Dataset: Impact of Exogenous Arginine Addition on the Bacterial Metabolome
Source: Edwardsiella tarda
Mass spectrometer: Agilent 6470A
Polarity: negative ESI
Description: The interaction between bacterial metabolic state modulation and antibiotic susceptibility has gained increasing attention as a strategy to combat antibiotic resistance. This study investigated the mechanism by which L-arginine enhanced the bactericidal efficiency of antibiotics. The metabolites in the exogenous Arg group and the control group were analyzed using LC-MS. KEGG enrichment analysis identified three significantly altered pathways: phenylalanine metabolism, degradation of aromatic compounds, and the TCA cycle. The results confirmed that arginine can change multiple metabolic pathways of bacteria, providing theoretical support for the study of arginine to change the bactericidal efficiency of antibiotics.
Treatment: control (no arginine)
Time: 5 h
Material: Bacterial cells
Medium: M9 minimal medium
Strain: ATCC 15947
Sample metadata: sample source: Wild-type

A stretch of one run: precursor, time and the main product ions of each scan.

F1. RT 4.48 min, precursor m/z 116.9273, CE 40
99.925 (0.17)
100.925 (0.01)
116.928 (1.00)

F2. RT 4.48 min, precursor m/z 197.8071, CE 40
87.924 (0.05)
98.955 (0.03)
103.919 (0.48)
108.914 (0.03)
108.935 (0.03)
122.893 (0.21)
123.901 (0.10)
141.911 (0.11)
141.949 (0.03)
142.945 (0.04)
160.841 (0.38)
162.838 (1.00)
169.907 (0.09)
197.807 (0.74)

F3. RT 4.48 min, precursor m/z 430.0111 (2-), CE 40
78.958 (1.00)
139.617 (0.29)
142.435 (0.25)
142.480 (0.24)
188.177 (0.35)
218.622 (0.22)
218.681 (0.47)
224.744 (0.50)
243.338 (0.26)
249.020 (0.27)
759.942 (0.28)

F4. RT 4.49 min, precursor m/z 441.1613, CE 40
199.245 (0.88)
209.937 (0.78)
219.846 (0.81)
222.929 (1.00)
380.701 (0.93)

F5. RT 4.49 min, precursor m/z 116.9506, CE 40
73.028 (0.03)
99.925 (1.00)
100.925 (0.07)
116.954 (0.06)

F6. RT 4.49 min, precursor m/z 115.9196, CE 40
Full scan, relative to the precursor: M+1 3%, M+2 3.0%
99.925 (0.52)
115.920 (1.00)

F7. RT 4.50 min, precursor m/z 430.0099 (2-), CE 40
69.143 (0.24)
78.958 (0.85)
217.744 (0.25)
222.324 (1.00)
280.572 (0.23)
282.849 (0.26)
318.079 (0.26)
398.616 (0.25)
496.390 (0.26)
631.580 (0.29)
854.754 (0.25)

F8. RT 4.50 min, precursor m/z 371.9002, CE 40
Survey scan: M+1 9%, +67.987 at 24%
52.172 (0.17)
74.791 (0.16)
76.142 (0.18)
103.919 (0.32)
109.773 (0.18)
133.255 (0.18)
219.834 (1.00)
235.925 (0.52)

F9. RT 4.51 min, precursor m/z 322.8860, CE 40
94.856 (0.51)
99.609 (0.63)
140.671 (0.55)
174.956 (0.94)
224.666 (0.55)
224.744 (1.00)
277.605 (0.67)
301.510 (0.62)

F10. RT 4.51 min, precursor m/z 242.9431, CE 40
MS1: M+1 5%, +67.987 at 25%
83.069 (0.03)
99.924 (0.04)
116.927 (0.05)
118.965 (0.18)
133.128 (0.04)
146.960 (0.70)
174.955 (1.00)

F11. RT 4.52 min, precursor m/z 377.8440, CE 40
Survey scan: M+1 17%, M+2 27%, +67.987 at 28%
99.924 (0.19)
215.876 (0.19)
221.111 (1.00)
252.736 (0.18)
279.999 (0.18)
309.863 (0.22)

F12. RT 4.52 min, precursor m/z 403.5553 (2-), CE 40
76.507 (0.17)
78.958 (0.89)
80.937 (0.19)
85.263 (0.19)
134.963 (0.19)
141.786 (0.17)
143.163 (0.18)
169.287 (0.17)
173.925 (0.21)
221.135 (0.93)
243.879 (0.17)
267.232 (1.00)

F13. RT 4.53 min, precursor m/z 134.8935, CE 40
75.007 (0.04)
87.008 (0.01)
99.925 (0.05)
134.894 (1.00)

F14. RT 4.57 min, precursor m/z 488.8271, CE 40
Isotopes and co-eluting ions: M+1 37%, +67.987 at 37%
71.904 (0.46)
146.938 (0.47)
218.186 (0.44)
218.227 (0.84)
224.759 (0.74)
282.876 (0.58)
352.853 (1.00)
478.046 (0.53)
479.309 (0.47)

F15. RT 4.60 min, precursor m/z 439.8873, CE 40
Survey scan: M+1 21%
54.986 (0.59)
79.080 (0.73)
87.971 (0.72)
144.850 (0.71)
235.926 (1.00)
293.257 (0.70)
305.185 (0.75)
312.739 (0.70)
396.286 (0.63)

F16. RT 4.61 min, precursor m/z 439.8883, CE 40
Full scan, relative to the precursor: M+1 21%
95.919 (0.20)
110.815 (0.21)
220.262 (1.00)
235.923 (0.33)
245.625 (0.23)

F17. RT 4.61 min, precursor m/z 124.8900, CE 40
68.998 (0.22)
69.034 (0.28)
97.028 (0.47)
100.111 (0.22)
124.891 (1.00)

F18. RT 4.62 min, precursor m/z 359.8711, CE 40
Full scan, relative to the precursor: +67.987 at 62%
68.628 (0.09)
102.987 (0.10)
118.875 (0.11)
218.784 (1.00)
240.380 (0.10)

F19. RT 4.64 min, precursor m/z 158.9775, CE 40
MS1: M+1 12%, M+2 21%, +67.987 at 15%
59.013 (0.03)
68.995 (0.03)
70.998 (0.06)
86.993 (0.12)
97.064 (0.04)
99.008 (0.03)
99.924 (0.02)
102.987 (0.40)
114.987 (0.07)
127.869 (0.06)
130.982 (1.00)
131.984 (0.09)
141.867 (0.03)
158.978 (0.07)

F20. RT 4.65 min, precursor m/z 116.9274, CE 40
73.028 (0.01)
99.925 (0.16)
100.925 (0.01)
116.928 (1.00)

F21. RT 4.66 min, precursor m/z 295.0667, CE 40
56.051 (0.41)
143.097 (0.42)
158.978 (0.65)
241.235 (0.46)
282.830 (1.00)

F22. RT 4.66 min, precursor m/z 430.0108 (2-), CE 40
60.298 (0.26)
61.251 (0.28)
78.958 (1.00)
84.328 (0.29)
218.653 (0.46)
224.735 (0.26)
224.757 (0.53)
244.285 (0.27)
249.456 (0.25)
578.745 (0.33)

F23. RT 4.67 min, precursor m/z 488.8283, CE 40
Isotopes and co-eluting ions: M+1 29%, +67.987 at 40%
78.958 (0.61)
134.047 (0.51)
146.938 (0.46)
154.818 (0.40)
220.078 (0.92)
220.104 (1.00)
352.855 (0.69)

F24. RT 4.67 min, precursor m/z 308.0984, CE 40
87.007 (0.64)
87.924 (0.51)
98.026 (0.23)
103.919 (0.86)
170.046 (0.26)
175.849 (0.36)
181.897 (0.39)
183.912 (0.63)
193.860 (0.51)
217.860 (0.40)
224.749 (0.43)
243.880 (1.00)
249.812 (0.27)
261.891 (0.95)

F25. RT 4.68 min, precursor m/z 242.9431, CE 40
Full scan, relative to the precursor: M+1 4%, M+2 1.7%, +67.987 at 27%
66.096 (0.03)
87.007 (0.07)
116.927 (0.04)
118.965 (0.23)
146.960 (0.84)
155.030 (0.03)
174.955 (1.00)

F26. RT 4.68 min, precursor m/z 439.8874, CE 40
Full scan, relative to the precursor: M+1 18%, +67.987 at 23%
59.975 (0.55)
61.054 (0.53)
177.070 (0.63)
235.926 (1.00)

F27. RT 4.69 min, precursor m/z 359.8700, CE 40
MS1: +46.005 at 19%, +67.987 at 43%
65.972 (0.10)
218.205 (0.27)
218.232 (1.00)
291.885 (0.19)

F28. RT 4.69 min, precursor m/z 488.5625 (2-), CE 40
78.958 (0.81)
81.619 (0.34)
90.816 (0.33)
102.374 (0.34)
134.047 (0.35)
146.939 (0.32)
193.060 (0.41)
223.508 (0.99)
352.854 (1.00)
365.647 (0.36)
588.411 (0.41)
782.135 (0.50)
815.964 (0.41)
957.249 (0.40)

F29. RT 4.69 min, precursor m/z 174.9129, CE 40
116.927 (0.08)
118.965 (0.34)
146.960 (1.00)

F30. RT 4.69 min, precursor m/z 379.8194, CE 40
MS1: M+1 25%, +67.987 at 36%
68.035 (0.63)
124.163 (0.58)
265.826 (1.00)
283.837 (0.98)

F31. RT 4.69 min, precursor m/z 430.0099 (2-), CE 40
60.187 (0.25)
69.009 (0.27)
78.958 (1.00)
91.482 (0.31)
91.656 (0.30)
137.410 (0.31)
156.877 (0.27)
157.292 (0.30)
218.669 (0.40)
224.754 (0.37)
353.683 (0.27)
456.969 (0.30)
822.060 (0.34)

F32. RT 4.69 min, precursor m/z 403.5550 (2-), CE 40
67.150 (0.18)
71.613 (0.19)
73.053 (0.19)
78.958 (0.80)
134.046 (0.22)
162.155 (0.17)
212.545 (0.18)
231.784 (0.19)
267.232 (1.00)
303.445 (0.23)
394.397 (0.19)
528.589 (0.22)
694.409 (0.31)
781.189 (0.21)

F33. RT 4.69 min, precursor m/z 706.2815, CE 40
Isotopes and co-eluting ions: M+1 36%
102.055 (0.20)
128.034 (1.00)
146.044 (0.24)
175.021 (0.11)
351.255 (0.09)
363.406 (0.11)
529.040 (0.13)
563.616 (0.10)
609.254 (0.71)

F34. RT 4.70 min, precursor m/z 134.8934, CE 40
99.924 (0.04)
117.918 (0.01)
134.893 (1.00)

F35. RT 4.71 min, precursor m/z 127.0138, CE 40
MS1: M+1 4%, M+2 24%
65.962 (0.02)
71.012 (0.05)
85.028 (0.05)
86.023 (0.08)
99.007 (0.07)
100.039 (0.07)
127.013 (1.00)

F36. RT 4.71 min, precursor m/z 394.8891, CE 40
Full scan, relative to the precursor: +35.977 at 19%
90.045 (0.54)
102.948 (0.55)
119.887 (0.41)
146.938 (1.00)
155.142 (0.40)
190.928 (0.76)
221.118 (0.43)
227.201 (0.56)
267.164 (0.43)

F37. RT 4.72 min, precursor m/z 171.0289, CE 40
75.008 (0.05)
92.995 (0.06)
98.955 (0.06)
100.039 (0.14)
102.956 (0.17)
104.995 (0.10)
111.008 (0.09)
114.951 (0.07)
126.880 (1.00)
127.076 (0.09)
134.865 (0.15)
136.862 (0.15)
140.898 (0.05)
142.992 (0.08)

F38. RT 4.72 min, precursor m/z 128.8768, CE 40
58.993 (0.24)
61.987 (1.00)
68.997 (0.39)
84.984 (0.30)
85.028 (0.97)
99.924 (0.86)
113.994 (0.40)
115.918 (0.21)
118.134 (0.20)
128.877 (0.70)

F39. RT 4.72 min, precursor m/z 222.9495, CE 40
82.090 (0.31)
92.994 (1.00)
100.888 (0.27)
103.919 (0.35)
142.994 (0.30)
182.986 (0.39)

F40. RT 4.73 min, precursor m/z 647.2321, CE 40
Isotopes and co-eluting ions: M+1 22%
66.050 (0.12)
128.034 (1.00)
146.045 (0.14)
421.284 (0.14)
516.712 (0.16)
545.289 (0.15)
647.230 (0.31)

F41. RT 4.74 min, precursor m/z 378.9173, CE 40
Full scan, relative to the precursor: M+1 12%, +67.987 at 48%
146.960 (0.43)
151.122 (0.26)
174.955 (1.00)
181.139 (0.31)
219.162 (0.40)
224.760 (0.26)
228.970 (0.26)
271.208 (0.29)

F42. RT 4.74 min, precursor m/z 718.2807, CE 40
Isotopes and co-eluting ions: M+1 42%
78.958 (0.16)
102.055 (0.11)
103.975 (0.09)
128.034 (1.00)
146.045 (0.22)
167.093 (0.10)
221.200 (0.39)
234.123 (0.08)
621.255 (0.81)

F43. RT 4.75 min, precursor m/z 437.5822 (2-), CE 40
78.958 (0.45)
83.169 (0.12)
96.968 (0.17)
105.401 (0.12)
110.035 (0.89)
134.046 (0.23)
211.000 (0.14)
219.215 (1.00)
269.213 (0.23)
426.108 (0.14)
437.582 (0.59)

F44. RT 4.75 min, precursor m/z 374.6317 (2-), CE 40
90.358 (0.17)
97.216 (0.21)
98.982 (0.19)
102.055 (0.24)
103.920 (0.18)
128.034 (0.88)
146.045 (0.26)
201.127 (0.17)
211.781 (0.19)
220.089 (1.00)
303.446 (0.21)
365.626 (0.57)
535.991 (0.18)
696.667 (0.19)

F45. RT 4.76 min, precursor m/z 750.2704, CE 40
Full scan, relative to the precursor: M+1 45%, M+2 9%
102.055 (0.14)
128.034 (1.00)
142.140 (0.06)
146.045 (0.17)
195.118 (0.06)
314.871 (0.06)
370.179 (0.06)
375.127 (0.06)
637.446 (0.06)
732.264 (0.13)
750.270 (0.28)

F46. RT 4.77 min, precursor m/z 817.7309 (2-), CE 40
140.010 (0.62)
182.021 (0.25)
221.066 (0.12)
221.473 (0.19)
242.043 (0.17)
383.118 (0.13)
506.129 (0.13)
636.691 (0.10)
657.691 (0.42)
658.196 (0.21)
668.184 (0.16)
767.723 (1.00)
768.224 (0.42)
817.729 (0.98)

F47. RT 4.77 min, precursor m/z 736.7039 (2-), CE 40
140.010 (0.56)
182.021 (0.18)
218.206 (0.63)
218.232 (0.94)
242.043 (0.17)
262.942 (0.15)
391.686 (0.18)
576.668 (0.63)
668.187 (0.24)
677.688 (0.26)
686.691 (0.82)
687.201 (0.24)
736.702 (1.00)

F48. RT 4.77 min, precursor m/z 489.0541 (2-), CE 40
72.609 (0.19)
78.958 (0.43)
111.019 (0.24)
134.045 (0.31)
220.539 (1.00)
243.851 (0.25)
548.307 (0.26)
621.376 (0.23)
855.927 (0.26)

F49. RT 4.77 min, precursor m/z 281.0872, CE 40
57.052 (0.61)
216.923 (1.00)

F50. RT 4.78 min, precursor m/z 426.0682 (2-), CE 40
78.958 (0.47)
110.034 (0.66)
111.018 (1.00)
182.892 (0.24)
218.697 (0.30)
224.761 (0.57)
258.300 (0.29)
452.775 (0.31)
505.819 (0.28)

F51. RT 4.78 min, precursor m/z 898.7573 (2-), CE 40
140.011 (0.40)
182.022 (0.20)
217.760 (0.14)
217.786 (0.71)
242.045 (0.14)
303.444 (0.13)
506.128 (0.14)
738.725 (0.29)
739.215 (0.17)
839.746 (0.14)
848.750 (0.92)
849.255 (0.52)
898.754 (1.00)
992.305 (0.12)

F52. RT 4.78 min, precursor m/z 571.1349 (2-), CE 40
101.645 (0.09)
111.018 (0.11)
122.472 (0.08)
134.046 (0.12)
158.924 (0.16)
193.133 (0.08)
200.591 (0.09)
217.640 (1.00)
402.991 (0.17)
466.050 (0.10)
571.133 (0.84)
739.272 (0.10)

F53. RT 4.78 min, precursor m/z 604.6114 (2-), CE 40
96.969 (0.15)
104.399 (0.15)
111.019 (0.41)
128.034 (0.18)
134.046 (0.73)
138.066 (0.21)
211.001 (0.22)
214.043 (0.14)
218.987 (0.53)
219.014 (0.57)
390.111 (0.14)
402.875 (0.15)
482.863 (0.14)
604.611 (1.00)

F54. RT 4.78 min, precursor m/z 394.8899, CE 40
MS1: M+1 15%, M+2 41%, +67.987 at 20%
102.948 (0.69)
146.938 (1.00)
190.928 (0.49)
195.184 (0.37)
221.102 (0.96)
221.127 (0.76)
227.202 (0.42)
289.780 (0.37)
293.841 (0.35)

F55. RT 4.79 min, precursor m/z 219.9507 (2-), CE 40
54.960 (0.22)
67.523 (0.18)
71.427 (0.20)
84.509 (0.18)
87.923 (0.21)
103.919 (0.48)
129.866 (1.00)
141.383 (0.21)
161.856 (0.90)
166.866 (0.35)
184.876 (0.51)
201.835 (0.79)
201.878 (0.28)

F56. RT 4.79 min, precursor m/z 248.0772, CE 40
56.927 (0.07)
89.080 (0.08)
92.918 (0.13)
103.919 (0.21)
105.921 (0.08)
112.984 (1.00)
136.908 (0.10)
181.896 (0.18)
184.875 (0.09)
201.243 (0.08)
201.879 (0.20)
221.220 (0.09)
224.746 (0.13)
224.767 (0.11)

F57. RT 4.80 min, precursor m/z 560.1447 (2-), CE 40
78.958 (0.66)
88.039 (0.05)
96.968 (0.11)
111.019 (0.11)
128.034 (0.05)
158.924 (0.29)
176.935 (0.05)
272.957 (0.10)
323.025 (0.05)
384.983 (0.07)
402.994 (0.17)
551.140 (0.06)
560.144 (1.00)
717.295 (0.10)

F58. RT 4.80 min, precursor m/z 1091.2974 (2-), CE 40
182.021 (0.13)
242.043 (0.12)
303.437 (0.06)
881.741 (0.05)
1032.283 (0.07)
1041.287 (0.11)
1041.783 (0.06)
1073.286 (0.06)
1073.796 (0.05)
1082.291 (0.37)
1082.793 (0.20)
1083.293 (0.06)
1091.295 (1.00)
1640.491 (0.05)

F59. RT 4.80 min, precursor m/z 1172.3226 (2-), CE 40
182.020 (0.14)
221.066 (0.04)
242.043 (0.19)
383.120 (0.05)
962.280 (0.04)
1122.320 (0.08)
1122.807 (0.05)
1154.297 (0.09)
1163.319 (0.42)
1163.806 (0.31)
1164.320 (0.10)
1172.324 (1.00)
1803.525 (0.04)
2084.572 (0.06)

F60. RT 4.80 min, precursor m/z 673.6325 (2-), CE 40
96.968 (0.19)
107.035 (0.06)
111.019 (0.34)
134.046 (1.00)
158.924 (0.09)
161.046 (0.08)
174.980 (0.05)
192.990 (0.08)
211.001 (0.20)
328.044 (0.06)
616.101 (0.44)
616.600 (0.27)
617.101 (0.05)
673.632 (0.79)
